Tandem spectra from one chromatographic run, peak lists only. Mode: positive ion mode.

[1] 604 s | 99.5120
m/z 78.9990: 37.1; 88.0059: 40.3; 92.9463: 54.8; 97.0087: 100.0; 98.0065: 48.4.

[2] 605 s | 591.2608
m/z 444.2397: 3.0; 445.2430: 4.1; 459.2188: 3.2; 487.2493: 6.9; 488.2487: 4.5; 531.2445: 8.8; 532.2513: 4.5; 533.2441: 3.4; 588.3326: 3.5; 591.2592: 100.0.

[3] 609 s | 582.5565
m/z 127.1104: 4.8; 166.0523: 11.0; 184.1687: 33.8; 185.1720: 3.2; 382.3683: 3.6; 439.4272: 2.5; 533.2573: 1.8; 579.2955: 2.2; 580.5349: 2.7; 582.5569: 100.0.

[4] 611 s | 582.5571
m/z 127.1107: 4.0; 166.0508: 15.0; 184.0717: 6.5; 184.1696: 31.6; 185.1694: 4.3; 427.8336: 2.7; 579.2942: 7.2; 580.3068: 2.8; 580.4376: 2.4; 582.5580: 100.0.

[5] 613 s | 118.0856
m/z 76.9325: 19.8; 118.0848: 100.0.

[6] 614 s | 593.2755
m/z 180.1349: 5.8; 445.2120: 5.2; 460.2292: 4.9; 505.2200: 4.6; 533.2520: 13.0; 591.2531: 4.9; 591.3110: 6.1; 591.3741: 4.7; 591.4626: 23.8; 593.2759: 100.0.

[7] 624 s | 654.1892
m/z 311.2939: 26.1; 494.1517: 38.8; 496.1546: 21.0; 506.1147: 19.0; 520.1266: 23.5; 594.1674: 100.0; 595.1686: 33.7; 596.1668: 40.7; 597.1737: 19.5; 654.1885: 69.7.

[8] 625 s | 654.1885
m/z 494.1525: 42.1; 496.1520: 26.0; 506.1179: 13.6; 510.4891: 21.0; 520.1300: 19.9; 521.1343: 14.4; 594.1695: 100.0; 595.1696: 46.0; 596.1680: 40.8; 654.1870: 83.7.

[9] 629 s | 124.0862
m/z 114.9766: 3.9; 124.0858: 100.0.

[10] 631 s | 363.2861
m/z 97.1004: 3.6; 99.1217: 4.0; 109.1006: 3.7; 172.9960: 3.0; 245.1147: 4.1; 302.2465: 3.5; 339.2190: 3.8; 361.2004: 4.5; 361.2445: 5.3; 363.2880: 100.0.

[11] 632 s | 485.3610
m/z 130.9641: 2.0; 133.1047: 1.8; 201.0510: 2.0; 348.8279: 1.9; 355.2353: 1.8; 471.2972: 2.1; 482.3681: 6.4; 483.3450: 84.4; 485.3584: 100.0.

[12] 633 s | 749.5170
m/z 184.0713: 6.2; 337.2265: 5.6; 338.2309: 4.0; 391.2821: 5.8; 392.2847: 3.0; 435.2695: 17.4; 746.5682: 2.8; 747.4653: 3.9; 747.5151: 4.3; 749.5172: 100.0.

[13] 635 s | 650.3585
m/z 126.0544: 11.8; 186.0724: 14.1; 467.8030: 17.6; 508.4764: 15.2; 510.4860: 80.8; 511.4892: 27.8; 594.1702: 14.5; 648.4388: 12.1; 648.5029: 20.3; 650.3616: 100.0.

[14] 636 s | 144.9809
m/z 103.9567: 7.9; 104.0495: 11.4; 121.9648: 100.0; 123.9705: 8.2; 133.9512: 12.3; 144.9773: 71.0.

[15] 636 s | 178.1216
m/z 119.0464: 19.3; 134.0683: 5.2; 137.9195: 6.1; 153.9361: 10.9; 154.9369: 6.3; 178.1198: 100.0.

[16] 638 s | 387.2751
m/z 95.0852: 17.2; 99.1158: 23.7; 109.1002: 25.2; 208.9931: 20.2; 241.0157: 24.7; 249.2533: 21.7; 255.1429: 25.2; 267.2605: 29.3; 341.2960: 20.7; 387.2772: 100.0.

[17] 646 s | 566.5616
m/z 182.1529: 3.2; 184.0749: 4.3; 184.1689: 38.0; 185.1719: 4.2; 366.3707: 4.4; 440.4564: 3.5; 550.4539: 3.7; 563.3913: 3.9; 564.5422: 6.2; 566.5612: 100.0.

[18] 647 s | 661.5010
m/z 337.1598: 2.3; 337.2336: 65.1; 338.2371: 15.8; 339.2413: 2.3; 347.2529: 15.8; 348.2565: 4.0; 658.4666: 5.3; 659.4166: 2.7; 659.4880: 10.4; 661.4993: 100.0.

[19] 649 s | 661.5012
m/z 337.2342: 74.5; 338.2373: 15.8; 347.2551: 17.6; 348.2569: 3.5; 658.4758: 2.4; 659.4800: 1.7; 661.5018: 100.0.

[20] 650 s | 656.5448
m/z 261.2187: 9.9; 279.2316: 48.7; 297.2428: 18.9; 307.2644: 8.6; 315.2507: 30.8; 316.2559: 11.5; 325.2693: 14.5; 337.2330: 100.0; 347.2528: 21.0; 653.4440: 9.6.

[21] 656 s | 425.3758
m/z 93.0697: 63.1; 95.0861: 52.4; 109.0997: 100.0; 123.1113: 56.0; 125.0956: 58.3; 165.0848: 89.3; 175.1454: 52.4; 177.1624: 77.4; 201.1576: 60.7; 283.2310: 56.0.

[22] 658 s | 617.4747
m/z 119.0858: 3.6; 188.0692: 5.1; 205.1007: 5.3; 337.2315: 7.0; 383.3678: 5.9; 417.3811: 3.0; 614.3939: 4.4; 614.4723: 4.1; 615.4559: 30.2; 617.4785: 100.0.

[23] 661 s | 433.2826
m/z 117.0655: 38.8; 136.0771: 37.7; 165.0891: 67.1; 216.1311: 51.8; 231.1447: 94.1; 335.1709: 48.2; 372.1972: 62.3; 377.2313: 100.0; 403.2318: 43.5; 418.2567: 47.1.

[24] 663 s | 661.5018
m/z 294.2762: 5.6; 312.2904: 9.7; 337.2337: 9.9; 522.4902: 35.2; 523.4888: 6.9; 524.5011: 82.8; 525.5133: 20.5; 658.4652: 11.0; 659.4869: 13.0; 661.4996: 100.0.

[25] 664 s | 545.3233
m/z 116.0702: 3.0; 137.0563: 1.0; 149.1248: 1.1; 165.0895: 2.7; 267.2062: 1.2; 406.2367: 0.9; 484.7811: 0.9; 542.4023: 1.7; 543.3745: 3.7; 545.3243: 100.0.

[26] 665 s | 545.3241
m/z 116.0677: 4.0; 165.0891: 10.3; 189.0630: 3.2; 257.0777: 3.6; 417.3054: 3.7; 429.3711: 3.2; 529.4086: 3.0; 542.3177: 4.8; 543.3808: 15.1; 545.3218: 100.0.

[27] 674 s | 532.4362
m/z 116.0682: 76.1; 137.0600: 75.0; 138.0615: 14.5; 151.0701: 7.7; 397.3812: 6.7; 417.3753: 19.6; 529.3661: 11.7; 530.3617: 10.7; 530.4415: 6.6; 532.4347: 100.0.

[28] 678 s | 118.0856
m/z 76.9324: 13.1; 118.0859: 100.0.

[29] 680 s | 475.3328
m/z 188.1057: 5.4; 215.1286: 5.0; 228.1364: 15.6; 242.1552: 17.3; 258.1829: 100.0; 259.1858: 33.3; 472.3264: 7.4; 473.3057: 7.8; 473.3514: 10.1; 475.3330: 9.3.

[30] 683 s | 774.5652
m/z 124.9971: 8.6; 184.0725: 100.0; 185.0755: 5.3; 756.5491: 20.3; 757.5471: 14.5; 771.4871: 10.1; 771.5583: 5.2; 772.5089: 9.2; 772.5414: 6.5; 774.5603: 7.8.

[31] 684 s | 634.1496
m/z 109.0661: 25.9; 216.1419: 36.8; 219.1033: 23.3; 226.0519: 23.8; 279.2317: 23.8; 373.1006: 39.9; 374.0860: 23.3; 631.4618: 63.2; 632.4595: 30.0; 634.1466: 100.0.

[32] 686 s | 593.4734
m/z 135.1575: 1.9; 151.1146: 2.0; 165.0878: 2.0; 295.2235: 3.9; 321.2353: 13.8; 322.2453: 2.9; 590.3594: 2.2; 591.3961: 2.2; 591.4649: 5.2; 593.4732: 100.0.

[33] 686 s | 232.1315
m/z 83.0616: 12.4; 132.0768: 11.9; 135.0989: 16.7; 149.0842: 11.4; 158.0685: 15.2; 163.0888: 15.7; 175.1002: 11.4; 196.9209: 12.9; 204.0967: 48.6; 232.1324: 100.0.

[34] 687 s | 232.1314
m/z 84.0643: 8.4; 132.0647: 11.8; 173.1261: 9.9; 175.0874: 10.9; 190.1183: 9.6; 204.1011: 26.7; 205.1013: 9.0; 209.9598: 10.6; 217.1060: 10.6; 232.1345: 100.0.

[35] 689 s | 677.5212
m/z 266.2831: 8.9; 308.2945: 9.1; 326.3049: 14.9; 355.2624: 8.4; 520.5104: 12.0; 536.5037: 80.0; 537.5074: 25.2; 538.5178: 100.0; 539.5264: 37.5; 677.5220: 48.4.

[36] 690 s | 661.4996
m/z 152.1412: 4.2; 259.2035: 6.3; 310.2489: 5.1; 517.3467: 4.3; 524.5069: 7.7; 607.2610: 4.3; 641.5021: 7.7; 658.4645: 9.4; 659.4817: 15.6; 661.5004: 100.0.

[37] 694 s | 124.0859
m/z 116.9694: 1.7; 124.0856: 100.0.

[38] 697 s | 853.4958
m/z 184.0729: 4.6; 295.1508: 19.0; 309.1653: 4.6; 383.1612: 4.7; 397.1902: 6.8; 417.2644: 5.0; 581.3312: 5.7; 807.9937: 5.3; 851.5534: 5.0; 853.4900: 100.0.

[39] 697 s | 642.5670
m/z 119.0860: 7.3; 165.1276: 7.5; 206.1663: 7.6; 217.1966: 10.3; 299.2572: 40.4; 300.2582: 7.5; 597.5077: 54.2; 598.5198: 15.9; 640.8944: 17.3; 642.5655: 100.0.

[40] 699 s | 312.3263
m/z 118.9687: 8.9; 131.0952: 7.1; 165.0659: 6.6; 179.1386: 7.3; 202.8381: 7.7; 244.2340: 8.6; 267.9199: 6.9; 271.2616: 12.6; 272.2636: 11.5; 312.3230: 100.0.

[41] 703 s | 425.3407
m/z 105.0720: 12.3; 167.0632: 13.9; 177.1631: 7.5; 187.1501: 10.0; 263.2316: 7.5; 285.1280: 8.4; 362.8144: 7.5; 410.3548: 8.2; 423.3557: 16.1; 425.3398: 100.0.

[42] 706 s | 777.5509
m/z 184.0721: 26.2; 365.2631: 13.9; 366.2848: 6.5; 391.2823: 11.2; 435.2710: 18.3; 436.2796: 3.7; 480.2692: 7.7; 773.5258: 5.3; 775.5808: 6.7; 777.5533: 100.0.

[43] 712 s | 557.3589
m/z 351.1561: 3.8; 352.1640: 4.1; 365.1748: 4.0; 377.1758: 5.9; 419.2180: 14.5; 420.2259: 10.7; 421.2313: 3.8; 428.2745: 6.4; 540.3618: 4.3; 557.3605: 100.0.

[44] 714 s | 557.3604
m/z 218.1159: 10.8; 328.2314: 10.7; 419.2209: 20.2; 420.2262: 29.2; 421.2294: 9.7; 428.2745: 20.7; 464.3863: 9.2; 540.3732: 42.5; 541.3653: 22.5; 557.3600: 100.0.

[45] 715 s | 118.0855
m/z 76.9319: 4.4; 118.0860: 100.0.

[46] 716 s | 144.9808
m/z 85.0405: 7.3; 100.1089: 10.4; 119.9747: 4.8; 121.9660: 100.0; 123.9634: 5.4; 131.9588: 32.3; 133.9633: 4.2; 144.9828: 54.1.

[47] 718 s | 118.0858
m/z 100.0726: 5.0; 116.0260: 8.2; 118.0873: 100.0.

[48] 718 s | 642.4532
m/z 347.2568: 30.2; 404.2198: 58.7; 472.2849: 53.4; 473.2899: 29.8; 609.4180: 23.3; 624.4425: 98.2; 625.4415: 26.5; 639.4714: 22.8; 640.4562: 18.8; 642.4525: 100.0.

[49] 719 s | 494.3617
m/z 198.0918: 23.3; 200.1044: 9.4; 268.1682: 51.7; 269.1732: 25.3; 322.1778: 13.0; 340.1899: 9.3; 368.2231: 50.3; 369.2222: 11.2; 372.2477: 17.0; 494.3622: 100.0.

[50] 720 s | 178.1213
m/z 137.9228: 12.5; 149.0837: 10.1; 153.9319: 4.9; 171.9474: 9.4; 178.1196: 100.0.

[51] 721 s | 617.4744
m/z 81.0702: 9.2; 107.0893: 6.0; 165.0967: 6.3; 319.2315: 14.1; 371.3265: 6.7; 468.3443: 6.5; 519.4625: 7.2; 615.4529: 23.1; 615.5532: 11.0; 617.4786: 100.0.

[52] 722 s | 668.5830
m/z 147.1150: 8.2; 243.2054: 7.9; 261.2246: 10.7; 279.2275: 7.9; 325.2731: 91.7; 326.2767: 10.7; 665.5095: 17.6; 666.4705: 10.5; 666.5624: 8.3; 668.5810: 100.0.

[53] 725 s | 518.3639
m/z 188.1041: 29.8; 216.1377: 78.5; 218.1193: 24.0; 218.1560: 18.6; 234.1471: 66.7; 258.1826: 34.1; 426.3774: 38.7; 515.3553: 42.3; 516.3657: 28.3; 518.3678: 100.0.

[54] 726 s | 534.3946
m/z 278.1140: 7.7; 282.2760: 8.3; 294.1155: 16.6; 308.1264: 13.4; 518.3680: 9.3; 531.3329: 10.7; 531.4016: 13.4; 532.3845: 10.6; 532.5013: 9.7; 534.3901: 100.0.

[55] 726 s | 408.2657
m/z 163.1470: 12.2; 280.1164: 12.0; 361.3210: 10.7; 387.7504: 100.0; 388.2612: 12.9; 388.7528: 39.3; 389.2501: 22.5; 395.7545: 13.5; 396.7537: 19.7; 397.7554: 21.8.

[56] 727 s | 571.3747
m/z 351.1512: 3.2; 365.1712: 4.1; 366.1781: 4.3; 391.1819: 4.4; 432.2188: 3.6; 433.2352: 15.8; 434.2427: 16.4; 435.2469: 3.2; 447.2539: 2.9; 571.3748: 100.0.

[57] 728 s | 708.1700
m/z 223.0627: 13.9; 225.0642: 9.9; 355.0692: 11.6; 356.0691: 15.0; 371.0999: 11.5; 372.0987: 15.2; 373.0953: 13.4; 431.0869: 12.5; 447.1179: 15.3; 708.1674: 100.0.

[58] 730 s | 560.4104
m/z 137.0576: 8.6; 280.0946: 5.9; 294.1120: 11.8; 295.1182: 8.2; 308.1284: 11.7; 350.1727: 6.8; 378.2078: 5.9; 392.2176: 11.0; 420.2488: 6.3; 560.4115: 100.0.

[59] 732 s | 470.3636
m/z 157.0872: 7.4; 172.0748: 5.2; 173.0855: 13.8; 188.1059: 8.7; 201.1143: 57.1; 202.1165: 6.5; 216.0999: 4.9; 216.1359: 100.0; 467.3902: 5.2; 468.3784: 7.2.

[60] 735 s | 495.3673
m/z 125.0593: 20.3; 126.1013: 11.5; 153.0547: 24.4; 169.0527: 20.9; 175.1090: 14.1; 187.0376: 11.2; 225.1088: 15.0; 268.1335: 10.6; 363.3216: 11.2; 495.3634: 100.0.

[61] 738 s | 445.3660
m/z 95.0846: 11.7; 135.1185: 11.1; 139.0740: 21.0; 151.0793: 13.7; 193.0896: 10.8; 307.2976: 13.7; 417.3675: 12.4; 427.3474: 11.1; 443.3302: 13.9; 445.3688: 100.0.

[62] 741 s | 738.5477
m/z 184.0699: 2.4; 248.0724: 1.9; 255.2188: 2.1; 484.3329: 1.9; 682.3608: 2.1; 735.4415: 3.1; 735.5112: 4.4; 735.5436: 4.6; 736.7388: 1.9; 738.5477: 100.0.

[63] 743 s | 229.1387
m/z 120.9831: 8.1; 145.0618: 9.0; 148.0830: 7.2; 162.0877: 7.2; 172.0920: 7.8; 176.0992: 12.6; 181.9376: 8.7; 184.8816: 7.5; 204.1025: 23.5; 229.1391: 100.0.

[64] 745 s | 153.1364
m/z 107.0164: 6.3; 110.0968: 11.9; 118.0462: 3.4; 127.1127: 8.3; 153.1372: 100.0.

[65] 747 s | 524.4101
m/z 186.0873: 8.7; 228.1342: 10.5; 300.2299: 61.4; 301.2343: 16.5; 400.2780: 29.1; 401.2922: 8.9; 508.3762: 16.7; 509.3815: 9.3; 522.4139: 13.8; 524.4054: 100.0.

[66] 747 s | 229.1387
m/z 90.9754: 12.4; 145.9534: 19.9; 173.0866: 15.5; 176.1067: 16.7; 184.8879: 13.9; 186.9752: 19.9; 189.1147: 12.0; 196.1105: 12.4; 204.0990: 35.9; 229.1414: 100.0.

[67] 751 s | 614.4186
m/z 348.1579: 4.2; 443.3130: 6.2; 599.4082: 3.8; 611.3458: 4.4; 611.4072: 7.3; 611.4476: 6.3; 611.4801: 5.0; 612.3983: 7.0; 612.4661: 8.1; 614.4207: 100.0.

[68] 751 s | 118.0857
m/z 104.9367: 7.4; 118.0856: 100.0.

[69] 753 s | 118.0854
m/z 76.9343: 10.3; 118.0833: 100.0.

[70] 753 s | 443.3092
m/z 104.9913: 21.0; 149.1327: 3.9; 181.1338: 3.3; 192.1005: 2.7; 282.9226: 2.9; 365.2220: 5.7; 383.2881: 7.1; 384.2854: 3.0; 441.3168: 6.7; 443.3099: 100.0.

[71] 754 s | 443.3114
m/z 104.9914: 25.8; 124.1226: 3.4; 151.0746: 7.3; 173.0148: 4.4; 235.1285: 3.9; 346.2121: 3.6; 383.2915: 5.3; 415.3039: 4.1; 441.3833: 7.5; 443.3070: 100.0.

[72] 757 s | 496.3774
m/z 188.1055: 25.7; 189.1074: 4.1; 189.1239: 3.8; 216.1365: 60.2; 217.1371: 11.1; 218.1164: 8.9; 234.1467: 45.0; 235.1502: 4.6; 453.3285: 3.2; 496.3766: 100.0.

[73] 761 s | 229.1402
m/z 115.9637: 6.3; 124.0858: 6.6; 148.0835: 8.8; 149.0854: 8.8; 153.1418: 9.7; 184.8821: 17.9; 189.0844: 10.0; 204.1008: 16.2; 211.1188: 6.8; 229.1379: 100.0.

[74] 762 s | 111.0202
m/z 79.0012: 15.4; 88.0055: 100.0; 88.0213: 16.0; 91.0059: 21.2; 97.0090: 59.0; 100.0120: 16.7; 101.0084: 27.6; 106.0119: 37.8; 108.9242: 19.2; 109.0166: 53.9.

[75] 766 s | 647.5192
m/z 203.1018: 1.8; 365.2691: 3.1; 366.2759: 1.9; 509.4523: 4.1; 510.4598: 2.7; 644.4156: 2.2; 644.4793: 9.0; 645.3499: 1.9; 645.5071: 10.6; 647.5208: 100.0.

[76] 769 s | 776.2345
m/z 223.0625: 31.9; 225.0432: 29.4; 299.0605: 62.1; 355.0694: 69.4; 356.0721: 28.8; 371.1006: 100.0; 372.1010: 37.6; 429.0845: 25.0; 445.1180: 34.0; 776.2385: 23.8.

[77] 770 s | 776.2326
m/z 223.0636: 44.5; 225.0417: 28.9; 266.9940: 27.8; 285.0097: 27.7; 299.0600: 62.5; 355.0671: 99.1; 359.0251: 41.7; 371.0996: 100.0; 429.0904: 29.1; 445.1205: 40.6.

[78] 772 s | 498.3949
m/z 173.0811: 12.6; 186.0960: 11.7; 187.0355: 45.1; 201.1136: 72.6; 202.1163: 15.1; 216.1369: 100.0; 217.1417: 15.6; 454.3328: 37.6; 496.3778: 29.1; 498.3887: 11.6.

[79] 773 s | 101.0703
m/z 89.0036: 5.8; 101.0702: 100.0.

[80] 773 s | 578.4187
m/z 268.0914: 7.6; 533.4045: 13.8; 535.3975: 43.3; 536.3996: 17.6; 550.4270: 22.2; 575.3884: 7.3; 575.4608: 8.2; 576.3942: 8.9; 576.4595: 6.8; 578.4202: 100.0.

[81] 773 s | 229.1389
m/z 108.0414: 8.9; 147.9389: 7.4; 162.9037: 7.7; 175.0998: 7.4; 176.1065: 7.1; 184.8903: 6.2; 186.9780: 7.1; 190.0896: 9.2; 213.0372: 11.0; 229.1386: 100.0.

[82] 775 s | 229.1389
m/z 134.0763: 10.3; 148.0870: 7.2; 161.1144: 9.7; 162.0814: 9.2; 163.9629: 14.3; 176.1101: 11.2; 182.8943: 6.9; 189.0743: 20.9; 204.1054: 9.2; 229.1402: 100.0.

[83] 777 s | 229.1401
m/z 95.0899: 9.9; 143.9879: 6.7; 145.9652: 7.6; 161.0843: 6.2; 186.9785: 9.4; 189.1126: 6.4; 203.0914: 6.2; 204.1025: 23.9; 227.0934: 6.9; 229.1404: 100.0.

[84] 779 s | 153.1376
m/z 98.0613: 7.1; 153.1377: 100.0.

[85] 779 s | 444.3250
m/z 83.0847: 5.4; 136.0749: 5.7; 292.2076: 4.9; 330.1859: 5.3; 374.2441: 6.4; 386.2411: 5.8; 388.2642: 5.9; 389.2603: 5.5; 442.3799: 5.0; 444.3224: 100.0.

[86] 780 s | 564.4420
m/z 202.1224: 8.1; 308.1277: 3.8; 520.3811: 7.4; 521.3832: 4.7; 548.4109: 35.4; 549.4095: 14.0; 561.3983: 4.9; 561.4429: 3.6; 562.4256: 15.2; 564.4402: 100.0.

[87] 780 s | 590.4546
m/z 186.0886: 4.4; 202.1221: 8.7; 546.3904: 7.9; 574.4244: 42.2; 575.4279: 7.8; 576.4385: 8.0; 587.4136: 3.7; 587.4846: 4.9; 588.5394: 4.6; 590.4562: 100.0.

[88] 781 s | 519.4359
m/z 243.8484: 1.8; 265.2582: 2.1; 275.0409: 1.8; 445.3708: 4.4; 447.4032: 1.8; 476.2603: 1.7; 516.3536: 2.1; 517.4214: 52.4; 517.5223: 1.8; 519.4375: 100.0.

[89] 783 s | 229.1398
m/z 135.1042: 100.0; 144.0820: 59.5; 145.9584: 42.8; 146.0951: 38.1; 161.0808: 61.9; 163.9648: 80.9; 183.9722: 54.7; 184.8901: 59.5; 188.1171: 45.2; 204.1025: 64.3.

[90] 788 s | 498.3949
m/z 188.0392: 3.8; 188.1053: 33.0; 189.1165: 9.7; 216.1366: 77.2; 217.1393: 14.6; 218.1210: 11.7; 219.1292: 5.0; 234.1485: 64.6; 235.1515: 19.1; 498.3964: 100.0.

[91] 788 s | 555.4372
m/z 266.2847: 8.1; 276.1360: 4.7; 284.2937: 11.1; 452.3679: 9.2; 520.5100: 5.4; 536.5040: 8.3; 537.4984: 6.0; 538.5184: 40.4; 539.5294: 10.6; 555.4366: 100.0.

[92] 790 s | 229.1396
m/z 90.9730: 7.2; 141.0592: 6.7; 145.9515: 14.4; 147.0868: 7.0; 148.0761: 8.6; 184.8897: 6.1; 186.9846: 12.0; 189.1135: 6.7; 190.9041: 8.3; 229.1395: 100.0.

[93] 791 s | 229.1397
m/z 119.9719: 9.7; 129.9719: 5.8; 132.0530: 6.3; 132.0806: 12.6; 145.9482: 7.3; 163.9637: 11.0; 189.0747: 9.7; 189.1119: 11.8; 204.1099: 7.6; 229.1403: 100.0.

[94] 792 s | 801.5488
m/z 139.1152: 10.7; 177.1305: 7.8; 184.0672: 8.7; 184.0811: 10.2; 361.2647: 8.5; 521.3124: 10.9; 797.3492: 10.0; 799.5112: 13.5; 799.5731: 11.5; 801.5490: 100.0.

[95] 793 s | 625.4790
m/z 109.0991: 7.1; 123.0780: 5.2; 230.0865: 4.9; 347.2521: 9.5; 446.8410: 5.4; 589.5441: 5.2; 598.0120: 6.2; 623.4637: 21.4; 623.5573: 6.9; 625.4785: 100.0.

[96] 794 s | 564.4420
m/z 188.1061: 2.9; 202.1210: 10.7; 217.1446: 4.5; 469.4192: 2.5; 520.3776: 6.2; 521.3824: 3.3; 548.4098: 23.4; 549.4138: 7.3; 562.4434: 14.1; 564.4416: 100.0.

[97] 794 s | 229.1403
m/z 141.9817: 9.2; 145.9540: 6.4; 150.0659: 9.5; 163.9615: 11.2; 172.0901: 8.8; 175.0970: 8.1; 189.1092: 8.5; 211.1250: 6.4; 213.1144: 12.2; 229.1392: 100.0.

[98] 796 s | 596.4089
m/z 142.9388: 3.8; 204.1014: 30.3; 205.1026: 2.5; 286.2148: 6.0; 323.1528: 7.4; 348.1661: 3.0; 428.3105: 3.3; 512.3139: 7.1; 593.4687: 10.9; 596.4100: 100.0.

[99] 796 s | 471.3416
m/z 104.9898: 27.9; 123.0033: 3.4; 219.0161: 3.1; 249.0376: 2.8; 271.2255: 3.0; 363.1773: 3.6; 380.1637: 2.6; 410.3593: 2.7; 431.3531: 3.8; 471.3400: 100.0.

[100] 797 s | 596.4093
m/z 204.1024: 33.5; 286.2148: 65.5; 287.2156: 18.8; 323.1460: 11.9; 428.3112: 27.8; 429.3165: 17.7; 511.2839: 12.2; 593.4836: 24.7; 594.4507: 15.0; 596.4095: 100.0.

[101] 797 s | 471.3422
m/z 90.0556: 5.3; 104.9927: 23.6; 124.0484: 3.2; 232.1694: 3.4; 251.0389: 3.7; 257.2147: 3.7; 297.2428: 3.9; 411.3188: 3.6; 469.3922: 3.9; 471.3407: 100.0.

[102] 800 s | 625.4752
m/z 201.1651: 4.5; 282.2747: 3.4; 299.2533: 5.0; 317.2064: 17.0; 318.2141: 9.1; 319.2198: 14.4; 622.4338: 3.9; 622.4919: 6.5; 623.4586: 30.2; 625.4792: 100.0.

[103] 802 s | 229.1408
m/z 135.1074: 6.6; 145.9517: 4.9; 148.0854: 5.3; 163.9609: 11.4; 165.9590: 5.1; 186.0987: 5.6; 186.9737: 6.3; 203.0948: 6.8; 211.1196: 6.8; 229.1379: 100.0.

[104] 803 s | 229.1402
m/z 91.9798: 8.0; 118.9644: 6.0; 145.9248: 4.1; 181.9533: 4.1; 184.8883: 9.6; 186.9783: 18.3; 204.0868: 5.5; 212.1038: 4.8; 215.1590: 4.1; 229.1386: 100.0.

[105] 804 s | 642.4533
m/z 174.0892: 18.6; 215.1301: 9.4; 230.1520: 42.1; 248.1246: 16.4; 624.4415: 62.8; 625.4486: 19.0; 639.4418: 9.8; 640.4175: 9.6; 640.4736: 31.5; 642.4517: 100.0.

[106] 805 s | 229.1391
m/z 82.0644: 8.0; 91.9800: 6.1; 123.1166: 7.7; 142.9911: 6.3; 145.9513: 14.1; 148.0871: 6.3; 162.1012: 5.8; 163.1007: 6.1; 204.9870: 8.3; 229.1386: 100.0.

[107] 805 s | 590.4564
m/z 142.9387: 16.5; 308.1241: 14.9; 350.1731: 7.9; 511.2783: 7.7; 576.4425: 21.8; 577.4460: 9.3; 587.5460: 32.1; 588.4380: 7.6; 588.5518: 21.9; 590.4564: 100.0.

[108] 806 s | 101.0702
m/z 101.0697: 100.0.

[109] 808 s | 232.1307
m/z 133.0532: 6.4; 149.9473: 7.0; 184.8954: 8.3; 189.0761: 14.0; 189.1118: 6.4; 204.1023: 72.9; 214.1316: 7.6; 217.1020: 5.1; 218.1178: 6.4; 232.1306: 100.0.

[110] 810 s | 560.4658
m/z 123.0806: 5.6; 150.0565: 4.6; 165.0845: 5.0; 282.2773: 23.3; 310.3068: 28.4; 392.2179: 4.6; 477.3111: 5.1; 557.4525: 8.1; 558.4542: 5.0; 560.4670: 100.0.

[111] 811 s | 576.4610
m/z 164.9178: 9.3; 175.1458: 5.4; 249.1119: 6.1; 334.2308: 4.3; 369.3497: 5.9; 482.4332: 5.3; 573.4504: 6.9; 573.5385: 18.8; 574.5391: 10.2; 576.4624: 100.0.

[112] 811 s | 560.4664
m/z 123.0803: 6.9; 150.9799: 4.5; 163.0778: 4.3; 165.0928: 6.9; 244.1078: 4.5; 282.2800: 19.6; 310.3110: 16.4; 327.3290: 4.9; 526.5047: 4.0; 560.4675: 100.0.

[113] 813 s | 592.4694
m/z 142.9363: 11.5; 308.1254: 9.6; 511.2831: 7.0; 548.4114: 8.2; 576.4370: 18.2; 577.4454: 6.3; 589.4430: 8.9; 590.3919: 6.8; 590.4561: 33.4; 592.4689: 100.0.

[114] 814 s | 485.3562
m/z 119.0065: 18.6; 191.0099: 2.6; 206.0644: 2.1; 249.1598: 2.1; 352.9423: 2.1; 411.3138: 2.3; 465.4075: 2.1; 468.4309: 4.9; 469.4217: 5.1; 485.3555: 100.0.

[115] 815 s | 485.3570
m/z 118.9755: 2.7; 119.0071: 15.1; 165.0989: 3.0; 185.0947: 3.7; 313.2762: 4.1; 411.3195: 4.5; 468.4226: 9.3; 469.4015: 3.6; 470.4012: 3.1; 485.3563: 100.0.

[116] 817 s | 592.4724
m/z 202.1197: 8.6; 217.1446: 4.7; 294.1118: 5.1; 310.3077: 5.4; 548.4241: 9.0; 576.4413: 24.7; 577.4443: 8.5; 589.4435: 11.5; 590.4581: 15.2; 592.4729: 100.0.

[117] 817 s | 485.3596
m/z 104.9918: 11.7; 119.0129: 11.9; 146.0575: 6.2; 218.1544: 8.2; 230.1580: 9.2; 425.3454: 7.1; 426.3362: 6.9; 468.4214: 30.7; 469.4120: 8.9; 485.3580: 100.0.

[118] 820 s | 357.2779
m/z 173.1291: 8.7; 181.1123: 9.5; 211.1335: 9.5; 247.1705: 11.2; 263.2348: 7.0; 275.2048: 6.2; 297.1313: 10.3; 355.2563: 27.3; 355.3023: 10.3; 357.2807: 100.0.

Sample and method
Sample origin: Mus musculus
Acquired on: maXis
Study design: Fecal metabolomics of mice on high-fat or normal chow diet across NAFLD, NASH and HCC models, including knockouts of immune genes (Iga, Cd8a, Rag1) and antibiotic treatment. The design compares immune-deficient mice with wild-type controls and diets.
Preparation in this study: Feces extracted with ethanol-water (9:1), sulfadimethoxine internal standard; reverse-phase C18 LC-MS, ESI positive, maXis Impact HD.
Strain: C57Bl/6
Time: 6 months
Genotype: wild type
Extract: ethanol-water (9:1)
Method: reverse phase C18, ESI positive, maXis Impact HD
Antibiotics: none
Material: feces
Treatment: normal chow diet
Project: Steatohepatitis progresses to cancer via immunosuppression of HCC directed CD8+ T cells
